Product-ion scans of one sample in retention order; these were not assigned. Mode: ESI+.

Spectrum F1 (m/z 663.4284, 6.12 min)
663.4302,10000; 184.0717,1155; 661.8955,1044; 661.4429,845; 395.2758,800; 615.2820,778; 163.1127,756; 200.1051,756; 661.3893,756; 294.1721,733; 551.0980,733; 434.0788,689; 347.6686,667; 133.0876,600; 228.2012,600; 611.3490,600; 323.1638,555; 334.0410,555; 463.2583,555; 652.9022,555; 177.9736,511; 397.1628,511

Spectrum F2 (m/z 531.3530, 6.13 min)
531.3512,10000; 529.3464,969; 528.3452,794; 529.3170,673; 387.2485,646; 371.2508,579; 101.0588,498; 481.0218,457; 133.1037,444; 135.0794,417; 186.1228,417; 393.2794,417; 121.0678,404; 166.9946,390; 189.1192,390; 437.1551,390; 489.2865,390; 269.0736,377; 402.8500,377; 231.1734,363; 308.9739,363; 457.3445,363

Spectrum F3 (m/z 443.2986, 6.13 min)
443.2978,10000; 200.9560,1129; 387.1901,972; 177.0376,815; 107.0858,784; 441.0911,753; 149.1354,721; 340.0211,721; 341.2336,690; 183.1178,627; 358.9577,627; 385.2368,627; 423.0401,627; 441.2664,627; 159.0803,564; 173.1186,564; 183.1787,564; 300.9093,564; 316.2699,564; 316.9378,564; 116.0739,502

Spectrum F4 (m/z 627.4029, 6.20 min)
624.0356,10000; 625.0225,2515; 624.3452,1550; 625.3904,1169; 615.9998,1140; 560.0152,1111; 291.2207,1082; 290.9302,1024; 351.8682,965; 456.7426,906; 544.4795,906; 591.2869,906; 506.1272,877; 527.7937,877; 166.0796,848; 372.2283,818; 624.8536,818; 325.2700,789; 406.4951,760; 483.4557,731; 284.9591,702; 327.0078,702

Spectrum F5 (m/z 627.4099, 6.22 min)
624.0372,10000; 627.4074,7339; 625.0384,3279; 135.1181,1010; 624.8616,845; 242.2965,825; 245.9373,784; 625.8718,784; 327.1949,742; 612.4099,721; 331.9546,681; 581.0338,681; 625.3776,681; 622.0347,660; 221.1407,619; 235.0719,619; 513.9836,619; 269.9429,598; 606.1718,598; 499.3609,577; 149.9480,557; 215.1278,557

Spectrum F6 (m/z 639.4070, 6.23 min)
639.4044,10000; 567.3047,1177; 95.0837,1053; 125.0623,1053; 323.2534,1053; 636.3633,1022; 634.5432,959; 119.0770,929; 165.1246,929; 562.0019,929; 636.3309,898; 567.3546,867; 635.9155,867; 562.6204,836; 192.1482,805; 495.0760,805; 490.3165,774; 159.1162,743; 311.2385,743; 315.7967,743; 257.1404,712; 269.0141,712

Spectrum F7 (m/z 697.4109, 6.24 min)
697.4088,10000; 695.4238,2844; 613.3132,1621; 133.0828,1530; 518.7846,1162; 330.9929,1132; 400.8155,1101; 344.2479,1071; 629.2006,1040; 195.1008,1009; 416.4262,1009; 616.4584,948; 391.7794,826; 521.3294,826; 695.0818,826; 111.1139,795; 361.1051,795; 245.1288,765; 441.2200,765; 689.3336,765; 215.1320,734; 242.2052,734

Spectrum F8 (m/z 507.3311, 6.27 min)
507.3256,10000; 184.0712,1066; 460.2532,929; 494.6620,929; 281.1032,901; 422.1815,901; 169.0168,847; 474.4948,820; 125.0006,765; 331.1762,765; 460.3002,765; 459.9166,738; 306.2596,710; 252.9508,683; 212.9863,656; 243.2127,629; 263.0797,629; 360.2372,629; 422.2295,629; 463.3630,629; 86.0983,601; 105.9836,601

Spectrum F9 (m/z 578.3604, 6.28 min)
578.3643,10000; 575.4130,1267; 575.8738,1166; 250.1160,1100; 536.6094,1100; 199.1651,1067; 442.1513,1067; 307.2603,1033; 258.2906,967; 464.2914,900; 374.2219,867; 283.1116,833; 523.9650,833; 527.9670,833; 213.1642,800; 487.1259,800; 133.0829,767; 144.0825,767; 176.1194,767; 185.0960,767; 209.0474,733; 216.9309,733

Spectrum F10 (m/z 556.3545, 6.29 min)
556.3487,10000; 554.3604,2268; 553.3488,2020; 133.0845,1403; 173.1491,845; 470.1571,784; 386.0833,763; 199.1255,701; 413.2657,701; 529.1046,701; 209.1207,681; 371.2494,681; 534.1820,681; 139.0493,660; 127.0248,619; 262.0186,619; 537.6133,619; 221.1245,598; 111.1134,577; 160.1174,577; 355.2055,577; 405.2672,577

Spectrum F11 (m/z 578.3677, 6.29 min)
578.3652,10000; 575.4162,1281; 274.9519,1211; 575.3235,1107; 576.3976,1107; 133.0863,1072; 318.9808,1072; 363.1870,1003; 451.2230,969; 261.1580,934; 80.9469,900; 356.2457,865; 364.1967,865; 407.2435,865; 283.2410,831; 575.5086,831; 239.0974,796; 543.3151,796; 99.1174,761; 123.0823,761; 179.1416,761; 360.0569,761

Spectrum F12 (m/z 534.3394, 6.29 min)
534.3359,10000; 531.3260,2479; 133.0861,1567; 311.3079,742; 532.3949,699; 199.1204,635; 408.3176,614; 166.0918,593; 233.1415,593; 523.8468,593; 118.9983,572; 177.1130,572; 532.3291,572; 422.1049,551; 184.0902,530; 232.1207,530; 134.1058,508; 487.1682,508; 523.3392,508; 289.1629,487; 89.0569,466; 185.1306,466

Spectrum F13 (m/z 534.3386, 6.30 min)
534.3385,10000; 531.3313,1357; 531.3842,1116; 177.1128,1086; 155.1041,800; 430.6843,739; 532.3163,603; 133.0852,588; 243.1505,588; 205.0721,573; 352.2064,573; 381.0926,573; 522.9572,573; 530.9038,573; 244.1433,558; 307.2668,543; 419.1614,528; 531.8764,513; 173.1343,498; 258.2103,483; 212.1393,453; 306.8770,453

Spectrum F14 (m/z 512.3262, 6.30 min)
512.3230,10000; 509.3158,2756; 184.0677,2324; 510.3412,1865; 221.1425,1081; 133.0867,973; 492.3055,919; 509.8371,919; 331.2872,892; 334.1939,892; 301.1790,838; 501.8465,838; 80.0531,784; 143.0891,784; 417.2332,784; 351.6670,757; 196.1200,676; 473.1277,676; 476.2225,676; 89.0608,649; 339.2497,649; 86.0845,622

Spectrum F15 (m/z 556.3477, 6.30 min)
556.3495,10000; 553.3367,1881; 554.3389,1216; 364.2181,1055; 528.1251,941; 253.1241,848; 400.7123,848; 341.2137,757; 382.0130,757; 315.2997,734; 393.2050,734; 222.1417,711; 554.6033,711; 214.8498,688; 316.1883,688; 365.1749,688; 385.2620,665; 435.1854,665; 172.9713,642; 177.1110,642; 84.0876,619; 133.0869,619

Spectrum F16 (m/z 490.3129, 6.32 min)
490.3142,10000; 177.1117,856; 487.3631,767; 155.0986,727; 487.8037,679; 133.0857,622; 487.3121,452; 144.0793,380; 283.1669,339; 488.3684,331; 481.2646,315; 244.1777,299; 113.1276,283; 263.0612,283; 467.0486,283; 89.0645,275; 257.2620,267; 135.1175,258; 146.0949,250; 429.3059,250; 471.3327,250; 487.8545,250

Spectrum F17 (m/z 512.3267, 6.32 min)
512.3230,10000; 510.3582,2878; 184.0732,1912; 89.0605,1670; 124.9979,1516; 509.8237,1099; 448.3806,813; 250.0292,769; 509.3060,769; 90.0636,703; 111.0770,703; 179.0754,681; 199.0924,637; 498.8022,637; 400.0088,615; 501.8275,615; 497.8684,593; 364.2078,571; 399.2716,571; 493.3652,571; 166.0887,549; 130.0788,527

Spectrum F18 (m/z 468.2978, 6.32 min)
468.2998,10000; 403.1785,1777; 465.3058,1328; 421.1811,1285; 393.1943,1263; 182.0711,1049; 189.0461,792; 166.0555,685; 172.9409,685; 465.7878,685; 189.0811,664; 102.0667,643; 246.9960,600; 243.1539,578; 419.1521,578; 423.0349,578; 155.0084,557; 466.1427,557; 133.0845,535; 134.9988,535; 168.0184,535; 175.1436,535

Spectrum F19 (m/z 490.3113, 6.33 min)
490.3130,10000; 487.3677,1782; 395.2357,1223; 487.3094,1019; 177.1143,984; 487.8146,934; 99.1108,662; 479.3201,662; 133.0942,577; 210.1244,560; 257.1706,560; 342.2566,560; 393.1946,543; 168.0995,509; 163.1098,475; 90.0608,458; 164.1052,441; 260.1931,441; 270.9858,441; 298.9766,441; 444.2050,424; 455.1544,424

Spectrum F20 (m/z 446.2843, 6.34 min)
446.2860,10000; 89.0573,1238; 102.0666,1042; 444.2678,630; 443.7662,576; 177.1145,554; 133.0878,478; 221.1381,456; 357.6914,304; 429.3763,304; 444.3180,293; 405.0680,282; 131.0704,271; 409.1941,271; 432.2519,271; 117.0923,250; 272.8541,239; 409.3495,239; 140.9869,228; 430.2108,228; 233.0534,217; 360.2553,217

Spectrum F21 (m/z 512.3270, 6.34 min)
512.3249,10000; 510.3563,2981; 184.0782,1190; 104.1091,737; 89.0599,670; 328.1981,670; 367.2061,569; 221.1596,536; 477.1604,536; 354.1572,519; 478.2759,486; 177.0145,469; 479.8156,469; 86.0955,452; 124.9980,452; 150.1817,452; 192.0129,452; 445.0110,452; 492.9738,435; 502.8529,435; 509.3173,419; 108.0875,402

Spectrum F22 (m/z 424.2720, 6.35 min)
424.2743,10000; 89.0579,2426; 102.0703,832; 133.0879,663; 125.0643,564; 139.0764,536; 144.0740,522; 177.1096,522; 296.9164,522; 199.1284,494; 394.1922,494; 408.6910,451; 124.0817,437; 421.7694,437; 170.0345,409; 245.0702,395; 251.0855,395; 261.0815,381; 301.1656,381; 241.0533,367; 380.9418,352; 147.1095,338

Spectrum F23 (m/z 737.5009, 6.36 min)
737.5023,10000; 735.4252,164; 735.5543,125; 692.0289,114; 503.8075,111; 723.4924,111; 202.0863,97; 471.3493,86; 184.0742,83; 286.0941,78; 729.9233,75; 734.4338,75; 162.9479,72; 323.2634,69; 572.0079,69; 575.4487,69; 645.3690,69; 719.9786,67; 734.3393,67; 381.2544,64; 568.3240,64; 211.0938,61

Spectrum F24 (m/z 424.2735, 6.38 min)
424.2715,10000; 421.7760,998; 133.0869,835; 80.0526,682; 170.9964,356; 151.0392,346; 144.0801,336; 329.1901,336; 421.2679,305; 422.2718,305; 251.0802,285; 357.3889,244; 89.0618,234; 257.2599,234; 291.1293,234; 197.1208,224; 363.1795,224; 393.8353,224; 393.9619,224; 128.1542,214; 199.1214,214; 287.1820,214

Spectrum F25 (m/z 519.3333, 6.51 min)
517.3721,10000; 519.3349,4036; 517.2898,504; 89.0603,417; 430.2911,291; 104.1064,283; 117.9959,260; 133.0886,260; 516.8738,252; 398.1398,244; 284.1724,236; 177.1198,220; 508.3265,220; 517.1955,212; 155.0935,205

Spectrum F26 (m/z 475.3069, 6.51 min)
473.3460,10000; 475.3073,2051; 472.3047,359; 472.7948,304; 89.0582,266; 102.0692,235; 473.2794,235; 464.8414,229; 133.0825,223; 197.1261,211

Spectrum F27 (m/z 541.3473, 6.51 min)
541.3406,10000; 257.2506,1436; 538.3435,966; 539.2573,966; 464.6987,914; 264.1710,862; 267.0094,862; 272.6953,809; 539.3802,783; 174.0691,757; 245.1279,757; 248.1429,757; 123.1196,731; 127.1160,731; 147.1204,731; 156.0662,731; 518.9924,731; 353.2231,705; 97.1050,679; 403.2512,679; 404.2780,652; 302.2719,627

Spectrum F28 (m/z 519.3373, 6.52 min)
517.3672,10000; 519.3314,6919; 325.2781,1177; 516.3160,1035; 133.0854,953; 517.3023,933; 87.0447,791; 482.3137,751; 102.0645,730; 160.0370,710; 508.8521,710; 339.6754,690; 191.1398,670; 365.1010,670; 250.1583,649; 416.9755,649; 275.0996,568; 85.0997,548; 230.1986,548; 243.1560,548; 411.2713,548; 338.2728,527

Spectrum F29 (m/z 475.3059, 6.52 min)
473.3445,10000; 475.3063,2058; 472.2869,689; 89.0584,422; 472.8012,422; 325.2738,379; 133.0885,353; 409.3084,302; 188.1038,293; 371.0951,276; 302.2824,258; 288.9344,250; 356.2170,250; 321.1928,241; 179.0348,233; 471.4177,233; 196.9195,224; 462.8106,215; 420.2426,207; 437.3461,207

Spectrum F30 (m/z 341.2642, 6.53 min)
341.2668,10000; 268.1534,1115; 200.0398,821; 79.0564,704; 339.2627,704; 179.1496,674; 209.0795,616; 298.2497,616; 230.8605,499; 213.0809,469

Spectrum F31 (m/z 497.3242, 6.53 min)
497.3226,10000; 495.3679,1317; 494.8188,723; 438.2066,668; 232.1281,630; 244.9335,612; 395.7985,612; 462.2301,612; 367.2517,594; 184.0919,575; 304.2361,519; 177.1079,501; 257.1992,501; 354.1663,501; 81.0688,464; 184.0737,464; 407.1960,464; 495.2802,464; 371.2564,427; 481.2715,427; 175.0976,408; 190.1192,408

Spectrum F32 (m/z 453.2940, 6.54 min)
453.2924,10000; 365.1642,913; 169.1965,726; 181.0558,703; 133.0764,656; 209.0656,656; 184.0835,609; 221.1433,609; 336.2018,586; 437.3438,586; 241.9153,562; 247.0935,562; 333.1538,562; 407.3263,562; 441.8897,562; 269.1046,539; 190.9550,515; 257.2490,515; 451.2758,515; 155.0980,492; 85.1021,468; 229.0327,468

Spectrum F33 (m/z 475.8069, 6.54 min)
473.3473,10000; 133.0816,1758; 177.1051,1758; 233.0732,1483; 431.2343,1172; 89.0596,1103; 190.0655,1069; 87.0487,1034; 220.0114,1034; 188.1039,1000; 246.0394,827; 346.6880,793; 385.3053,793; 389.2048,793; 111.1123,758; 132.0946,758; 304.9473,758; 441.2824,758; 209.1961,724; 237.9255,724; 472.8289,724; 325.3134,690

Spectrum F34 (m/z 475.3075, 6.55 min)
475.3075,10000; 473.3435,6914; 177.1188,1744; 277.0039,745; 313.2306,702; 325.2719,681; 275.8583,596; 254.0346,574; 303.2342,574; 155.1023,532; 301.2217,532; 439.3159,532; 89.0594,511; 303.1971,511; 348.9963,511; 327.2556,490; 361.1839,490; 464.1117,490; 113.1308,468; 290.2181,468; 357.0858,468; 265.1559,425

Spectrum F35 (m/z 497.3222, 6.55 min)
497.3212,10000; 85.1006,2021; 89.0545,1732; 257.2552,1407; 204.1802,1191; 468.2302,1191; 201.1358,1155; 325.0407,1155; 435.0241,974; 319.9148,938; 389.1877,938; 406.2567,902; 494.3192,866; 250.1879,830; 388.9521,830; 396.2081,830; 447.1573,830; 117.0904,794; 134.0889,794; 213.2167,794; 277.0962,794; 385.0182,794

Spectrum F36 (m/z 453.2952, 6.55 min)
453.2917,10000; 133.0868,1212; 159.1117,799; 176.9742,773; 189.0415,773; 235.1395,721; 371.2379,696; 443.3463,696; 244.1087,670; 85.0957,619; 199.0121,619; 227.1476,619; 349.1800,619; 357.1970,619; 218.0984,593; 115.0540,567; 152.0542,567; 451.2868,567; 406.9339,541; 177.1127,515; 298.0706,515; 387.2139,515

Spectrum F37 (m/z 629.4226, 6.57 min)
629.4264,10000; 627.4288,1866; 89.0599,1196; 342.0618,1124; 538.2776,957; 177.1136,909; 334.2030,837; 328.8690,789; 455.3020,789; 588.6404,742; 133.0859,718; 265.1128,718; 331.1633,694; 467.3715,694; 585.0646,694; 627.9183,694; 242.9293,670; 283.1776,670; 519.9874,670; 584.3011,670; 597.4077,646; 287.2483,622

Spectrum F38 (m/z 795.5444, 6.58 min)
795.5432,10000; 791.5798,443; 258.1841,393; 632.9864,352; 209.9350,332; 373.2299,312; 201.1156,282; 677.3041,272; 793.9089,272; 184.0705,262; 594.5078,262; 716.3677,262; 468.3765,252; 486.7875,252; 792.9985,252; 231.9559,242; 687.5530,232; 747.9550,232; 774.9572,232; 339.0748,222; 487.1752,222; 680.4058,222

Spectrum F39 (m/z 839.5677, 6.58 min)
839.5739,10000; 515.3233,597; 571.3002,597; 270.9073,549; 500.1221,518; 837.5155,502; 729.7208,487; 121.0991,455; 693.4540,455; 439.2693,439; 836.0247,424; 231.0862,408; 803.3735,392; 835.5821,392; 838.0178,392; 201.1126,377; 277.2152,377; 417.1814,377; 442.1459,377; 537.3576,377; 593.3636,377; 498.0636,361

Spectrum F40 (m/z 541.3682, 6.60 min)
145.1001,10000; 453.8046,8866; 307.2565,8411; 177.1149,6822; 377.0801,6593; 146.0939,6368; 426.8705,6368; 525.3372,6368; 279.2292,6138; 169.1486,5913; 169.2009,5913; 217.1516,5684; 310.9649,5684; 363.0066,5684; 450.2321,5684; 85.1026,5459; 89.0620,5459; 171.1051,5459; 217.0379,5459; 316.9554,5459; 123.1168,5229; 244.9206,5229

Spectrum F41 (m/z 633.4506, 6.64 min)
633.4583,10000; 631.4357,1409; 177.1124,1082; 133.0845,755; 337.0045,673; 187.0154,633; 184.0703,592; 213.2199,592; 175.0959,551; 504.2034,510; 338.9488,490; 426.2943,490; 190.1079,469; 309.1855,469; 397.0273,469; 575.9103,469; 592.3480,469; 622.0444,469; 228.1657,449; 264.9506,449; 454.1655,449; 464.9522,449

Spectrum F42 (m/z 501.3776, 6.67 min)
501.3791,10000; 499.3746,1677; 206.1405,952; 216.8630,642; 258.9298,621; 498.8407,621; 470.3140,580; 489.8988,580; 495.2935,580; 232.1284,559; 431.1435,559; 178.1165,538; 305.1562,538; 476.7974,518; 415.0118,476; 498.3119,476; 89.0471,456; 210.1176,456; 215.1837,456; 393.9623,456; 190.9623,435; 292.2309,435

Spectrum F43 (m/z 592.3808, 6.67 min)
589.4281,10000; 592.3830,7378; 590.4357,3318; 589.8810,1466; 89.0582,919; 589.3307,593; 204.0316,518; 582.3870,504; 482.2055,474; 285.0407,459; 161.1228,430; 181.0378,430; 256.1663,430; 506.2962,430; 151.1463,415; 177.1121,415; 569.5565,415; 113.1328,400; 588.9359,400; 168.1117,385; 226.9588,385; 158.0774,356

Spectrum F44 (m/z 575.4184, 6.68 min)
575.4133,10000; 413.3751,891; 572.3466,264; 395.3617,204; 414.3711,173; 548.3593,173; 321.1512,159; 244.1940,154; 255.2182,150; 232.8396,145; 435.7267,136; 529.2045,136; 156.9878,132; 520.9073,132; 137.1378,123; 193.0915,118; 327.3053,118; 91.0437,114; 573.3970,114; 177.1107,109; 572.0261,109; 123.1162,105

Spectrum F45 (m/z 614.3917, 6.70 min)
614.3965,10000; 611.3753,1707; 89.0564,1123; 133.0862,1037; 411.2555,929; 309.1919,886; 283.1869,821; 221.1412,778; 598.4651,778; 566.3344,756; 353.9048,734; 294.2039,691; 301.2761,691; 611.8409,691; 568.3025,605; 177.1085,583; 520.3973,583; 191.1033,562; 263.1616,562; 395.2228,540; 530.5873,518; 612.4195,497

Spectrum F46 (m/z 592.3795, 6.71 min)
592.3801,10000; 589.4277,7720; 590.4322,2957; 589.8943,1423; 89.0569,1277; 581.3979,1204; 221.1398,949; 144.0739,693; 553.3479,620; 512.9226,584; 544.2104,584; 589.8513,584; 177.1159,529; 243.1556,511; 285.1645,511; 573.9963,511; 183.2125,493; 589.3154,493; 121.1020,475; 315.2956,475; 378.0757,475; 427.2968,456

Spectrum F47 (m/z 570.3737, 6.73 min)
570.3677,10000; 271.2609,768; 133.0841,629; 468.7849,389; 567.3715,379; 213.1692,359; 568.3405,359; 568.6883,349; 169.1978,339; 177.1117,329; 241.2539,329; 299.2528,329; 327.1908,319; 232.1322,309; 142.1660,299; 227.2485,279; 291.1198,279; 323.7343,279; 541.3112,279; 136.9243,269; 254.1414,269; 301.2330,269

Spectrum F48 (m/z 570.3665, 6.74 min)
570.3643,10000; 567.3577,878; 177.1139,560; 89.0581,494; 327.1928,472; 133.0771,362; 289.2881,340; 568.6901,340; 252.1435,329; 227.2481,318; 419.2142,318; 290.7313,307; 301.7172,307; 302.9803,307; 328.2235,307; 553.4181,307; 97.0963,296; 444.2661,296; 568.4050,296; 87.0442,285; 124.0808,285; 248.9222,285

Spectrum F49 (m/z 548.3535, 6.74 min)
548.3539,10000; 545.4056,5088; 545.3638,2305; 546.3969,1814; 133.0857,702; 89.0573,676; 494.0030,649; 545.8817,623; 381.1350,477; 83.0892,450; 487.3535,437; 85.1018,424; 493.2554,410; 515.3419,397; 324.2373,384; 367.2592,384; 529.4049,384; 545.1483,384; 315.2283,344; 546.6381,344; 213.2206,331; 272.1689,331

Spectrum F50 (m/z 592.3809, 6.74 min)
592.3807,10000; 589.4261,4375; 590.4316,2300; 589.3795,2037; 89.0552,552; 199.0833,486; 149.0127,473; 133.0846,460; 177.0979,447; 289.2148,434; 86.1039,407; 410.3495,394; 526.3565,394; 556.8578,394; 199.1230,368; 428.1749,368; 233.2258,355; 504.2793,342; 451.2467,328; 457.3592,328; 255.2106,302; 355.0003,302

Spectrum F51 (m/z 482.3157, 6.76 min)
482.3119,10000; 133.0863,1654; 479.3094,1382; 175.0989,1050; 89.0604,1031; 177.1142,895; 465.3927,662; 255.8135,642; 129.0972,584; 391.0827,584; 157.9339,564; 273.1775,564; 283.1774,564; 340.2987,564; 425.2933,564; 351.1201,525; 438.1895,525; 325.2857,506; 404.1585,506; 318.1063,486; 228.2502,467; 269.0979,467

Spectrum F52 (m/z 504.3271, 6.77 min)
504.3291,10000; 501.3729,5195; 502.3795,2866; 502.3400,1078; 501.8346,1035; 89.0590,991; 168.1056,862; 271.2719,733; 333.1897,711; 81.0670,690; 99.1132,668; 278.1823,646; 283.1673,646; 117.0927,582; 309.1947,582; 493.3259,582; 494.4929,560; 187.0613,539; 183.2112,517; 467.1488,517; 113.1303,496; 343.2325,496

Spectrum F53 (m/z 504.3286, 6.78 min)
504.3253,10000; 501.3765,2896; 502.3806,1349; 89.0587,699; 501.3164,685; 501.8202,579; 133.0877,466; 155.0992,374; 99.1174,311; 442.3267,304; 87.0302,247; 221.1503,226; 502.7521,212; 210.1127,205; 221.1296,205; 446.2628,205; 486.2918,205; 103.0724,198; 166.0884,191; 413.2650,184; 359.0626,170; 367.2520,170

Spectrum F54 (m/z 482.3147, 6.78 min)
482.3126,10000; 89.0587,1765; 479.3067,1030; 185.1163,717; 299.0586,698; 166.0917,662; 85.1021,607; 479.8006,607; 90.0621,588; 441.3407,551; 426.7888,533; 171.0668,496; 343.1923,496; 381.1615,496; 401.3366,496; 268.9139,478; 449.2781,478; 458.9711,441; 465.3778,441; 271.2633,423; 196.1107,404; 278.1516,404

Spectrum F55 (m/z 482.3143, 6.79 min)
482.3137,10000; 133.0827,1388; 89.0560,1296; 479.3088,1206; 177.1133,785; 471.8174,637; 446.8015,489; 371.2630,455; 97.0647,432; 315.2941,432; 346.2200,421; 465.3721,421; 146.1071,364; 103.0727,341; 476.9199,341; 190.1222,330; 265.0481,330; 210.1163,319; 217.1046,319; 437.2473,319; 367.2445,307; 372.0923,296

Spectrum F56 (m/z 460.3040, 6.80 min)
460.3008,10000; 457.3519,3616; 458.3699,1422; 299.0595,1020; 395.2010,850; 225.0380,541; 113.1363,526; 177.1136,526; 377.1967,526; 458.2859,526; 133.0869,510; 283.2660,510; 147.0994,448; 343.1862,433; 207.0352,417; 457.8032,417; 295.0665,402; 263.0822,386; 457.9214,386; 99.1167,371; 119.0613,340; 415.2674,340

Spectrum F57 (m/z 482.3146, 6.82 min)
482.3155,10000; 89.0596,1418; 133.0876,522; 479.8103,437; 479.2986,376; 127.1505,284; 137.1339,268; 479.7788,268; 242.1460,253; 223.0665,238; 317.1952,238; 373.2226,238; 215.1339,230; 193.1359,222; 208.1399,222; 227.2376,222; 243.1529,215; 437.1956,215; 467.3735,207; 80.0532,192; 224.0455,192; 195.1217,184

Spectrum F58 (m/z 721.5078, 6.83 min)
721.5083,10000; 309.2794,517; 566.7501,300; 263.0860,289; 706.7639,289; 719.4984,289; 267.1294,269; 541.2510,269; 658.7411,269; 291.1947,258; 699.3606,258; 719.3548,258; 719.4282,258; 378.3104,238; 501.4475,238; 661.3929,227; 719.3960,227; 109.1007,217; 191.1297,217; 501.7734,217; 213.1095,207; 308.2255,207

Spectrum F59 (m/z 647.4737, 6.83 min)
647.4716,10000; 644.4142,3186; 643.9125,2460; 644.9191,1237; 221.1359,806; 645.4373,766; 546.3549,578; 572.8863,538; 643.3871,538; 643.4264,524; 309.2010,511; 241.1375,484; 305.1908,430; 511.2590,417; 152.1146,390; 163.1044,376; 485.3287,376; 639.9671,376; 295.2269,363; 121.0975,349; 133.0879,349; 177.1162,349

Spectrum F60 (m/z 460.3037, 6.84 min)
460.3020,10000; 457.3477,1969; 133.0897,1000; 457.8020,949; 458.3483,602; 85.1003,582; 457.2888,582; 448.5384,378; 246.1388,357; 415.7186,357; 250.1559,347; 111.1188,337; 178.0936,337; 181.0371,337; 184.1196,337; 355.0999,337; 441.4491,337; 265.0172,327; 99.1203,306; 223.0625,306; 264.1764,306; 381.1936,306

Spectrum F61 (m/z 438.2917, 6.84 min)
438.2871,10000; 80.0551,797; 415.3741,754; 435.9288,668; 109.0991,646; 299.7939,646; 133.0870,625; 365.9489,625; 374.9288,625; 421.2902,603; 83.0823,582; 261.2572,582; 252.1606,560; 89.0596,517; 285.2603,517; 159.0358,496; 208.1354,496; 331.1822,496; 415.7571,496; 127.1515,474; 422.3398,474; 275.1838,453

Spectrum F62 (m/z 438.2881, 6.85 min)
438.2902,10000; 234.1049,1087; 226.1098,1060; 277.0919,761; 347.1335,761; 222.1427,734; 266.9726,734; 226.9278,707; 395.9695,707; 299.1907,679; 323.0092,679; 83.0845,625; 363.1742,625; 162.1101,598; 195.1145,598; 402.2731,598; 435.2964,598; 265.1585,544; 333.1903,544; 353.9833,544; 359.2057,544; 382.1522,544

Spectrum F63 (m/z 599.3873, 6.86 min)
599.3856,10000; 596.9009,1117; 597.3572,1063; 596.3660,1009; 323.2310,739; 213.1336,594; 504.3378,576; 80.0532,558; 312.2415,540; 341.2610,540; 149.0946,522; 403.2279,522; 295.2220,504; 583.2771,504; 246.2009,486; 270.9825,468; 447.2202,468; 570.8824,468; 588.3962,468; 114.1386,450; 143.0018,450; 313.1703,432
